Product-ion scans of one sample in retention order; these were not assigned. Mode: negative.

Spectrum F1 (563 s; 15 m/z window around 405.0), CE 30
51.3481(13%),52.6110(14%),54.5933(13%),57.0331(100%),59.0125(38%),61.9869(32%),65.6930(14%),68.0047(15%)
71.0121(21%),73.0281(29%),80.5062(15%),87.0074(95%),95.0487(35%),96.9588(16%),97.0643(47%),99.0437(37%)
104.9822(16%),111.0804(19%),112.9843(33%),113.0596(42%),115.0764(14%),117.1291(14%),125.0961(22%),132.9781(20%)
139.0757(17%),159.3190(15%),179.4529(17%),194.3062(19%),259.0241(20%),339.1989(48%),401.2904(19%)

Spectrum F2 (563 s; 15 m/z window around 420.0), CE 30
57.0331(51%),59.0123(32%),60.4453(11%),61.9871(13%),62.7346(10%),73.0280(23%),83.0487(23%),86.4040(14%)
86.9848(19%),87.0072(66%),91.7556(27%),92.9266(17%),94.9235(13%),95.0489(14%),95.5853(11%),96.9589(14%)
97.0644(51%),99.0439(16%),102.9555(39%),111.0443(12%),112.9841(100%),113.0596(17%),143.0710(15%),146.9603(14%)
152.9408(14%),158.9771(15%),180.9648(18%),194.9807(62%),222.9757(40%),229.1452(13%),327.2435(14%),327.2821(13%)

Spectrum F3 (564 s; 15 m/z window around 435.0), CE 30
57.0332(31%),59.0123(17%),61.9869(11%),71.0122(7%),73.0280(12%),83.0488(11%),87.0073(29%),87.0435(7%)
92.9265(19%),95.0489(13%),96.9586(9%),97.0646(20%),97.1792(7%),99.0043(7%),99.0435(8%),102.9554(60%)
104.9526(16%),105.9930(7%),112.9842(100%),113.0595(12%),118.9650(7%),130.9823(11%),135.3169(7%),139.0743(7%)
146.9595(12%),158.9783(13%),160.9753(8%),164.9272(8%),194.9815(11%),199.3788(7%),204.9611(7%),208.9970(28%)
236.9909(18%),268.5866(8%),306.1192(7%),383.5426(7%)

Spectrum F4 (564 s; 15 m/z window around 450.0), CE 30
50.7491(2%),50.8917(2%),53.4963(2%),53.7959(2%),57.0331(18%),59.0125(10%),61.9867(4%),71.0487(3%)
73.0280(3%),83.0487(9%),85.0283(3%),87.0073(15%),87.0640(3%),95.0489(4%),97.0275(3%),97.0644(9%)
99.0437(8%),102.9553(15%),104.9522(6%),112.9842(100%),113.0595(7%),115.9196(3%),118.8490(3%),146.9601(11%)
174.9555(10%),180.9723(5%),194.9809(14%),201.6952(3%),248.9604(6%),262.9687(5%),295.9440(3%),316.9475(3%)

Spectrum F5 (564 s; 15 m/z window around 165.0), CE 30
68.9943(100%),69.9976(1%),102.9872(7%),104.9849(1%),130.9823(8%),131.9832(1%),132.9797(2%)

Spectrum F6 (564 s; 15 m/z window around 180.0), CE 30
57.0333(10%),59.0124(6%),61.9868(6%),71.0485(4%),73.0279(4%),76.9685(13%),83.0488(5%),87.0073(18%)
94.9792(11%),97.0645(14%),108.0204(3%),108.9948(26%),109.0643(4%),110.9744(5%),110.9907(4%),111.0801(10%)
112.9842(64%),113.0596(3%),115.0388(6%),115.9192(3%),118.9648(61%),125.0960(5%),133.0283(4%),135.0442(4%)
138.9511(8%),139.1117(3%),141.1277(4%),146.9599(100%),153.0184(9%),154.9460(17%),168.9618(60%),169.9618(6%)
174.9549(5%),177.0182(15%),177.0911(4%),179.0336(6%)

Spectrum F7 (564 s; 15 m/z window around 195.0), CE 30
57.0331(19%),59.0125(11%),61.9870(24%),73.0280(9%),76.9686(7%),83.0488(9%),87.0073(15%),90.9845(5%)
97.0643(6%),99.0437(5%),99.9244(6%),102.9471(7%),108.9950(30%),111.0437(5%),113.0594(7%),115.9193(33%)
123.0108(23%),125.0961(9%),129.0546(22%),130.9432(8%),135.0442(5%),149.0023(6%),152.9671(27%),153.0907(6%)
154.9462(22%),155.1066(25%),166.9825(18%),168.9618(100%),169.9617(11%),177.9018(16%),182.9771(28%),186.9734(14%)
191.1070(13%),191.9180(7%),193.0857(5%),195.1387(8%)

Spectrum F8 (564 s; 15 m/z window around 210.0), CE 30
57.0331(6%),59.0124(7%),71.0124(3%),73.0279(4%),87.0073(4%),93.0331(3%),97.0642(4%),102.9873(2%)
108.9949(3%),115.9189(3%),120.9532(2%),125.0955(3%),138.9509(4%),143.0489(3%),144.0079(23%),152.9672(3%)
154.9458(3%),168.9619(66%),169.9620(5%),170.9587(4%),171.0193(3%),171.1016(4%),177.9020(5%),178.9097(5%)
182.9776(100%),183.9778(12%),184.9744(11%),186.9724(4%),196.9935(12%),197.9910(30%),198.9935(4%),200.9883(11%)
204.0289(7%),205.9332(3%),207.0112(8%),207.1380(6%)

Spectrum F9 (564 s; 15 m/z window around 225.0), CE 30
57.0332(4%),59.0122(3%),73.0280(2%),83.0486(2%),87.0072(4%),92.9266(4%),94.9235(3%),97.0647(4%)
99.0438(1%),102.9553(4%),102.9874(5%),111.0798(1%),112.9841(2%),130.9823(14%),131.9830(1%),132.9803(3%)
134.9563(2%),146.9599(1%),152.9669(23%),153.9666(3%),158.9774(7%),159.9784(1%),160.9749(2%),164.9669(4%)
166.9827(21%),167.9824(2%),168.9805(2%),176.8940(1%),177.9024(5%),180.9646(2%),192.9254(2%),194.9050(2%)
194.9803(4%),196.9933(100%),197.9933(11%),198.9893(7%)

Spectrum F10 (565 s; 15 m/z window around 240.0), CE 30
57.0331(38%),59.0125(41%),68.9943(14%),73.0280(14%),79.9559(11%),83.0484(11%),85.0280(14%),87.0073(91%)
97.0643(25%),99.0435(19%),102.9555(100%),104.9526(43%),108.0206(7%),111.0438(9%),111.0799(9%),112.9844(39%)
113.0594(10%),118.9648(16%),125.0958(7%),129.0539(7%),132.9798(18%),139.0755(8%),146.9601(89%),150.9904(25%)
153.0910(17%),162.9899(10%),171.1018(13%),174.9549(59%),181.0011(27%),181.1595(8%),195.1388(9%),198.1120(9%)
208.9959(34%),225.1499(7%),233.1540(11%),239.0691(15%)

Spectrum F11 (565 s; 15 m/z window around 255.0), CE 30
57.0330(3%),59.0122(3%),61.9868(2%),73.0279(1%),79.9554(1%),81.0801(1%),85.0277(2%),87.0072(5%)
91.7609(1%),97.0644(2%),111.0803(2%),112.9842(19%),250.1427(1%),255.0645(2%),255.1950(6%),255.2324(100%)

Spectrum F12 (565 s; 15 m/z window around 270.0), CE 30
57.0332(32%),59.0124(27%),61.9868(22%),71.0122(7%),73.0281(15%),79.9560(5%),83.0492(8%),87.0074(35%)
92.9265(14%),95.0490(6%),96.9586(100%),97.0645(14%),99.0440(9%),113.0591(7%),116.9274(6%),120.9536(5%)
121.0279(22%),127.1114(33%),130.9823(17%),132.9789(9%),134.0359(49%),143.0702(6%),147.0087(6%),155.1070(6%)
158.9775(8%),168.9613(6%),178.9463(7%),181.0118(6%),242.9457(8%),265.1469(58%),266.1512(11%),269.1051(5%)
269.1431(6%),269.1739(5%),269.2116(19%),269.2473(24%)

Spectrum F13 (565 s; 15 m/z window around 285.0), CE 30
57.0330(4%),59.0123(3%),71.0124(1%),73.0280(2%),80.9795(1%),87.0071(2%),92.9265(3%),94.9233(2%)
96.9585(2%),97.0645(1%),99.0434(1%),102.9552(4%),102.9870(1%),104.9828(1%),112.9844(5%),113.0592(2%)
127.0387(1%),130.9824(1%),176.9689(1%),180.9642(1%),183.4326(1%),190.9420(1%),194.9807(3%),212.0474(2%)
222.9760(2%),224.9838(2%),252.9789(3%),279.1634(2%),280.9747(2%),281.2483(8%),282.2523(2%),283.2638(100%)
284.2674(20%),285.2699(3%)

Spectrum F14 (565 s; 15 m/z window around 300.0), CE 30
57.0332(15%),59.0123(11%),73.0279(5%),83.0489(6%),84.9894(5%),87.0073(18%),92.9267(18%),93.0331(6%)
94.9236(14%),96.9585(19%),97.0645(9%),99.0046(5%),99.0439(5%),102.9554(100%),102.9872(6%),104.9523(7%)
108.0203(24%),112.9843(50%),130.9824(18%),146.9599(13%),158.9773(15%),160.9756(8%),181.0018(9%),183.0107(36%)
208.9972(12%),236.9913(6%),277.0871(10%),279.0822(9%),293.1802(9%),297.1528(67%),297.2434(41%),297.2797(9%)
298.1550(14%),298.2466(11%),299.1508(8%),299.2596(13%)

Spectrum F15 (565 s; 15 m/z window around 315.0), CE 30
57.0332(12%),59.0123(5%),61.9867(3%),73.0281(4%),79.9557(4%),83.0487(3%),87.0073(11%),87.0443(2%)
95.0486(5%),96.9584(5%),97.0644(4%),99.0438(12%),104.9522(6%),112.9843(94%),113.0593(5%),113.9877(2%)
146.9599(11%),148.9515(3%),170.0042(2%),174.9554(7%),180.9722(4%),183.0110(68%),184.0163(9%),194.9812(5%)
197.0268(4%),199.1694(5%),209.1514(2%),216.0089(2%),239.0733(2%),300.7050(2%),311.1683(100%),311.2599(3%)
311.2932(4%),312.1715(20%),313.1665(8%),313.2372(3%)

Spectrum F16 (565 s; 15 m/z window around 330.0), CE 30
57.0332(15%),59.0123(5%),61.9869(9%),68.9943(67%),71.0122(2%),73.0279(4%),79.9560(3%),87.0072(15%)
91.7613(3%),95.0486(6%),96.9585(5%),97.0643(9%),99.0434(2%),102.9870(2%),111.0434(2%),113.0595(2%)
115.9192(3%),132.9780(5%),143.0700(2%),166.9925(42%),170.0033(2%),177.9018(2%),183.0110(57%),184.0168(7%)
185.0064(4%),197.0276(3%),208.9965(3%),242.9559(2%),255.2319(6%),265.1482(4%),325.1836(100%),325.3112(3%)
326.1867(21%),327.1819(6%),327.3087(4%),329.1561(3%)

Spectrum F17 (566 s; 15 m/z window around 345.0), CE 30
51.5523(4%),57.0331(19%),59.0124(20%),60.3820(4%),73.0279(7%),76.1446(4%),83.0486(9%),84.9963(5%)
87.0073(28%),92.9267(7%),95.0489(5%),96.0070(4%),96.9590(6%),97.0645(13%),99.0436(10%),102.9552(6%)
102.9873(6%),104.9523(5%),112.9848(5%),113.0597(9%),117.0034(5%),130.9825(17%),142.3180(4%),143.0705(4%)
183.0110(77%),184.0165(5%),184.9521(10%),256.9760(4%),283.2653(21%),339.1994(100%),339.2896(22%),339.3264(8%)
340.2010(27%),341.1943(10%),341.2325(5%),343.3061(6%)

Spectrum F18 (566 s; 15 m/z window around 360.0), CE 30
57.0331(35%),59.0124(29%),71.0125(12%),73.0280(16%),87.0075(43%),92.9265(31%),94.9236(27%),95.0490(11%)
96.9589(16%),97.0645(32%),99.0437(18%),102.9553(62%),102.9877(12%),104.9525(21%),111.0799(14%),112.9843(30%)
113.0593(21%),130.9823(100%),131.9835(12%),132.9804(33%),143.0705(13%),146.9597(43%),148.9490(11%),158.9772(64%)
159.9786(12%),160.9757(32%),166.9859(16%),180.9654(30%),190.9433(16%),194.9811(52%),196.9771(10%),222.9761(23%)
226.9641(15%),270.9897(18%),273.4273(10%),297.1535(31%)

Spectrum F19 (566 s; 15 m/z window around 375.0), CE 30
57.0332(47%),59.0124(30%),61.9870(21%),71.0123(11%),73.0281(16%),83.0485(9%),83.0852(7%),87.0072(50%)
92.9268(9%),95.0486(13%),97.0645(21%),99.0441(16%),102.9554(92%),104.9526(26%),111.0435(8%),112.9843(96%)
113.0597(22%),115.9195(11%),117.6803(8%),125.8635(7%),134.6641(8%),146.9601(79%),150.9911(10%),155.0724(7%)
174.9546(100%),180.9666(9%),181.0018(20%),183.0110(18%),194.9803(42%),208.9970(38%),236.9919(20%),242.9443(9%)
255.1989(10%),311.1695(54%),332.2861(10%)

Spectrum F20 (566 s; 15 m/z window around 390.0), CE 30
53.7425(5%),55.3447(5%),57.0331(30%),59.0125(15%),61.9869(13%),69.0331(6%),69.1031(6%),71.0124(9%)
73.0281(14%),82.2736(5%),83.0485(13%),87.0074(40%),87.0438(5%),90.8935(5%),95.0490(12%),96.9584(7%)
97.0645(15%),99.0438(13%),100.3403(6%),111.0806(7%),112.9843(100%),113.0231(6%),113.0594(15%),115.9196(10%)
122.9495(7%),123.0439(7%),183.0112(12%),208.9973(11%),248.9605(7%),255.2317(16%),276.9836(6%),277.1198(6%)
325.1848(45%),326.1855(8%),387.2021(7%)

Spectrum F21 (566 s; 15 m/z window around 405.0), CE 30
51.7822(14%),57.0332(100%),59.0124(47%),61.9870(26%),71.0127(16%),73.0279(35%),81.7146(14%),83.0488(34%)
87.0073(93%),91.7558(38%),92.9270(21%),95.0489(18%),97.0646(29%),99.0434(26%),102.9555(26%),108.6930(16%)
112.9840(47%),113.0597(38%),130.9826(17%),134.0970(19%),139.0743(18%),140.8401(15%),159.1023(16%),166.4501(15%)
217.2088(17%),268.9639(21%),290.7241(18%),306.3218(17%),339.2003(60%)

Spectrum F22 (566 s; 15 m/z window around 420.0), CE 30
53.4574(9%),57.0332(48%),59.0123(28%),63.4254(8%),63.5106(9%),73.0281(28%),74.0727(10%),83.0489(18%)
87.0073(37%),92.9269(27%),94.9234(16%),95.0486(16%),97.0643(30%),99.0435(21%),102.9555(25%),110.8130(9%)
112.9844(100%),113.0599(24%),123.0810(14%),125.0966(10%),129.0540(10%),137.0579(12%),139.1829(11%),143.0703(15%)
146.9604(14%),147.7506(9%),158.9776(13%),159.4261(10%),180.9655(19%),194.7610(11%),194.9812(54%),222.9754(24%)
387.2208(12%),387.2727(19%),389.2531(13%),419.3035(15%)

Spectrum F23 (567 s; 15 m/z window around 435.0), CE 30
56.0258(5%),57.0332(27%),59.0125(14%),59.9733(5%),64.3251(5%),67.8998(5%),70.1342(6%),73.0281(11%)
83.0489(10%),87.0074(24%),92.9268(13%),94.9235(13%),95.0489(11%),96.9589(12%),97.0645(27%),99.0438(11%)
99.9243(8%),102.9553(50%),112.9843(100%),113.0592(8%),129.0545(7%),130.9825(14%),132.9808(8%),143.0701(7%)
146.9602(19%),158.9782(13%),160.9757(12%),208.9971(26%),236.9927(13%)

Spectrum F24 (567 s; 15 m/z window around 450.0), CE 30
50.3170(2%),54.3590(3%),57.0332(17%),59.0125(8%),61.9869(8%),65.6895(3%),73.0279(6%),77.0427(3%)
87.0074(18%),97.0644(8%),97.7380(4%),99.0438(5%),99.9244(7%),102.9553(14%),103.2871(3%),104.9526(7%)
112.9842(100%),113.0593(4%),113.2594(3%),127.0763(3%),130.9426(4%),131.8966(3%),144.0503(3%),146.9601(10%)
150.7276(3%),153.6442(3%),174.9549(15%),180.9728(5%),194.9809(11%),248.1096(3%),248.9613(7%),262.9705(4%)
408.6946(3%)

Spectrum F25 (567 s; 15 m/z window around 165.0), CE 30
68.9943(100%),69.9976(1%),102.9872(7%),103.9880(1%),104.9848(1%),130.9822(9%),131.9834(1%),132.9796(1%)

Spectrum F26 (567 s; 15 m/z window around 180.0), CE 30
57.0331(9%),59.0124(7%),61.9869(6%),73.0280(5%),76.9685(11%),83.0488(6%),87.0072(13%),94.9791(10%)
95.0486(5%),97.0643(12%),108.9949(21%),110.9744(3%),111.0801(10%),112.9842(60%),115.0387(4%),115.9190(3%)
117.0545(4%),118.9649(54%),121.0282(4%),123.0802(3%),125.0958(6%),129.0544(4%),133.0282(3%),138.9515(8%)
141.0909(5%),146.9599(100%),147.9638(3%),150.9525(4%),153.0184(7%),154.9463(16%),168.9618(49%),169.9618(6%)
174.9552(5%),177.0178(12%),177.0911(3%),179.0342(5%)

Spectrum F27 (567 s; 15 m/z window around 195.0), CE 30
57.0332(13%),59.0123(7%),61.9869(32%),73.0280(5%),76.9685(6%),83.0487(9%),87.0072(13%),90.9842(5%)
99.0075(8%),99.0438(5%),99.9243(6%),102.9476(5%),108.9949(25%),109.0644(4%),111.0800(5%),115.9193(30%)
123.0106(24%),125.0956(9%),129.0544(28%),130.9428(7%),132.9789(6%),135.0444(5%),149.0023(6%),152.9669(29%)
153.0911(6%),154.9459(26%),155.1061(21%),166.9828(19%),168.9618(100%),177.9020(17%),182.9774(24%),186.9725(8%)
191.1065(12%),193.0863(6%),195.1019(6%),195.1387(11%)

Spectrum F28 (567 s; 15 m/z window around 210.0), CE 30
57.0331(7%),59.0125(5%),73.0279(3%),83.0486(2%),87.0074(5%),93.0330(5%),94.9235(2%),97.0641(4%)
125.0959(3%),138.9508(4%),143.0491(3%),144.0078(18%),148.9481(3%),151.0020(2%),152.9671(3%),154.9457(3%)
168.9618(69%),169.9620(7%),170.9586(5%),171.0189(3%),171.1013(3%),172.0028(3%),177.9025(6%),178.9100(3%)
182.9776(100%),183.9775(12%),184.9736(12%),186.9724(3%),196.9932(12%),197.9908(30%),198.9932(3%),200.9882(8%)
204.0296(6%),205.9339(2%),207.0110(7%),207.1387(6%)

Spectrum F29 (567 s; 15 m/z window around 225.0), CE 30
57.0331(3%),59.0122(2%),73.0280(3%),83.0486(2%),87.0073(4%),92.9265(5%),94.9235(2%),97.0646(3%)
102.9554(3%),102.9870(5%),112.9843(2%),130.9823(13%),131.9832(2%),132.9799(3%),134.9568(2%),146.9603(1%)
152.9669(22%),153.9668(2%),158.9774(10%),159.9783(1%),160.9741(1%),164.9669(4%),166.9827(22%),167.9818(3%)
168.9792(2%),176.8945(2%),177.9022(7%),180.9653(3%),192.9257(3%),194.9045(2%),194.9802(5%),196.9934(100%)
197.9933(13%),198.9896(8%),222.9360(1%),225.0553(1%)

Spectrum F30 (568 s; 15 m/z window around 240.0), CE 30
57.0332(38%),59.0125(31%),68.9942(9%),73.0279(12%),79.9558(9%),83.0486(12%),84.9893(8%),85.0280(10%)
87.0073(100%),97.0643(23%),99.0436(13%),102.9554(78%),104.9525(31%),108.0199(8%),109.0643(8%),111.0438(12%)
111.0805(8%),112.9841(35%),118.9652(22%),127.0755(8%),132.9798(18%),135.0801(10%),146.9598(85%),150.9907(24%)
153.0911(16%),171.1016(15%),174.9548(61%),181.0017(26%),182.0017(8%),195.1381(10%),197.1545(12%),208.9969(42%)
209.9980(10%),210.9937(9%),233.1552(7%),239.0674(20%)

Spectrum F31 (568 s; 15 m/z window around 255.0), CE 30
57.0330(3%),59.0123(3%),61.9868(2%),71.0123(1%),73.0280(1%),83.0486(1%),87.0073(4%),97.0642(2%)
112.9842(17%),113.0595(1%),125.0593(1%),177.9023(1%),253.2165(1%),255.1973(6%),255.2325(100%)

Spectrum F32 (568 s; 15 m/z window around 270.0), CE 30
57.0332(24%),59.0126(23%),61.9869(21%),71.0488(6%),73.0280(18%),79.9559(6%),83.0488(6%),87.0073(36%)
91.7612(8%),92.9265(8%),94.9239(8%),96.9587(100%),97.0646(11%),107.0489(5%),112.9843(6%),113.0596(8%)
115.9191(6%),120.9532(5%),121.0283(23%),125.0599(6%),127.1114(29%),130.9824(16%),134.0359(45%),135.0804(5%)
143.0706(11%),153.0915(6%),155.1067(6%),168.9611(6%),181.0116(8%),199.1704(6%),265.1473(54%),266.1505(5%)
269.0471(8%),269.1793(5%),269.2123(29%),269.2441(21%)

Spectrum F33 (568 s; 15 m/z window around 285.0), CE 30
57.0331(4%),59.0124(3%),68.9942(3%),80.9796(1%),83.0485(2%),84.9890(2%),87.0071(3%),92.9266(4%)
96.9587(3%),97.0645(2%),102.9550(4%),102.9875(1%),111.0433(1%),112.9842(5%),113.0594(2%),120.9530(2%)
124.3008(1%),130.9824(3%),132.9803(1%),146.9594(1%),166.9931(2%),174.9548(1%),180.9647(2%),194.9811(4%)
212.0463(1%),222.9762(2%),224.9831(3%),246.8092(1%),252.9789(5%),280.9730(2%),281.2484(7%),282.2517(3%)
283.2637(100%),284.2673(23%),285.0414(2%),285.2696(3%)

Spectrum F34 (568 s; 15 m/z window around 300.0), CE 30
57.0332(19%),59.0124(12%),73.0281(8%),83.0489(8%),84.9893(7%),87.0074(26%),92.9266(16%),94.9237(9%)
96.9586(23%),97.0644(13%),99.0440(8%),102.9554(100%),108.0204(31%),112.9843(56%),113.0592(8%),130.9820(25%)
132.9802(15%),146.9602(16%),158.9778(17%),160.9752(8%),181.0015(10%),183.0108(43%),184.0178(7%),208.9970(15%)
236.9919(8%),249.0922(10%),277.0868(14%),279.0829(8%),293.1793(9%),297.1525(86%),297.2438(52%),297.2801(13%)
298.1554(14%),298.2471(10%),299.1508(10%),299.2587(15%)

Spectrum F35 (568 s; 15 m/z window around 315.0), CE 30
57.0331(9%),59.0122(5%),61.9867(3%),73.0279(4%),79.9556(4%),83.0486(2%),87.0073(12%),91.7555(3%)
95.0488(4%),96.9585(4%),97.0643(5%),99.0438(10%),104.9523(6%),111.0435(2%),112.9843(79%),113.0592(3%)
146.9599(8%),170.0029(2%),174.9549(8%),180.9719(4%),183.0110(57%),184.0164(8%),185.0058(2%),194.9810(4%)
197.0273(3%),198.0343(2%),199.1696(3%),216.0094(2%),311.1683(100%),311.2605(3%),311.2961(5%),312.1718(18%)
313.1674(8%),313.2402(3%),315.1462(2%),315.1819(2%)

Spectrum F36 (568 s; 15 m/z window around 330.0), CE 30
57.0332(10%),59.0123(5%),61.9868(6%),68.9943(57%),71.0125(2%),73.0279(2%),79.9560(3%),83.0484(3%)
85.0276(2%),87.0074(11%),95.0489(3%),96.9585(4%),97.0641(6%),99.0434(2%),113.0591(3%),115.9193(3%)
129.9744(2%),132.9783(3%),143.0702(5%),166.9926(28%),170.0034(3%),183.0110(60%),184.0155(8%),185.0071(3%)
197.0272(3%),198.0344(2%),208.9963(3%),239.0349(2%),255.2327(5%),265.1477(2%),325.1837(100%),325.3105(2%)
326.1873(19%),327.1847(5%),327.3086(5%),329.1595(3%)

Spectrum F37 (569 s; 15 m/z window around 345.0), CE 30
57.0332(21%),59.0124(17%),60.3926(4%),71.0123(8%),73.0283(6%),83.0484(9%),87.0072(29%),92.9263(5%)
95.0485(6%),96.9585(8%),97.0646(11%),99.0435(6%),102.9554(10%),102.9873(12%),113.0596(11%),117.0033(7%)
120.9536(7%),130.9824(17%),132.9803(7%),143.0704(4%),180.9657(5%),183.0111(77%),184.0149(7%),184.9527(5%)
186.9498(4%),197.0278(5%),242.9571(6%),281.2508(5%),283.2631(19%),284.2697(5%),339.1999(100%),339.2900(11%)
340.2021(21%),341.1973(10%),343.3034(5%),345.1529(5%)

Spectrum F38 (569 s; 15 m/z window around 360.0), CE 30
57.0331(54%),59.0124(32%),61.9870(17%),71.0125(13%),73.0280(18%),87.0073(42%),92.9266(46%),94.9236(20%)
95.0482(18%),96.9587(17%),97.0644(29%),99.0434(22%),102.9553(50%),104.9527(17%),112.9843(45%),113.0593(18%)
130.9825(91%),131.9834(14%),132.9803(32%),146.9600(31%),149.2168(12%),158.9776(100%),159.9788(20%),160.9757(31%)
180.9653(26%),190.1566(11%),194.9810(60%),195.9814(13%),214.9503(14%),221.0667(12%),222.9759(29%),226.9639(21%)
238.6813(11%),270.9896(22%),297.1525(22%),297.2431(23%)

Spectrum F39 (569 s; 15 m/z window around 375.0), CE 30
51.1214(8%),53.3538(7%),54.9755(8%),57.0332(46%),59.0124(23%),61.9869(20%),71.0488(11%),73.0281(23%)
83.0488(19%),87.0074(39%),92.9265(12%),95.0491(10%),96.6451(8%),97.0645(30%),99.0437(18%),102.9555(79%)
104.9526(41%),112.9844(100%),113.0592(17%),143.0703(9%),146.9598(84%),150.9909(14%),155.0693(10%),164.9262(14%)
165.2754(9%),174.9552(95%),181.0012(16%),183.0117(22%),194.9812(37%),208.9961(52%),210.0707(14%),236.9917(18%)
238.9318(11%),311.1679(69%)

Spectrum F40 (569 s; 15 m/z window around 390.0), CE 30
52.9271(4%),57.0333(31%),59.0123(14%),59.5057(5%),61.9869(15%),69.0332(6%),69.0889(5%),71.0124(10%)
73.0282(10%),83.0487(15%),85.0281(7%),87.0073(46%),94.4846(5%),95.0489(7%),97.0646(17%),99.0435(10%)
108.0207(8%),111.0797(6%),112.9842(100%),113.0594(11%),115.9199(9%),125.0955(7%),180.9727(6%),181.0016(7%)
183.0119(11%),208.9965(13%),255.2333(12%),292.9730(7%),306.2080(6%),325.1845(44%),326.1906(9%),339.1996(7%)
387.2041(9%)

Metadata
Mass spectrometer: Thermo Q Exactive Orbitrap
Material: small molecule standard mixes
Run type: standard
Method: negative ion mode, C18 reversed phase
Sample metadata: pulldowngroup: standards; sample source: standards (STD); chromatography: Reversed phase; Thermo Hypersil GOLD aQ C18 (100 x 2.1mm,1.9um)
Project: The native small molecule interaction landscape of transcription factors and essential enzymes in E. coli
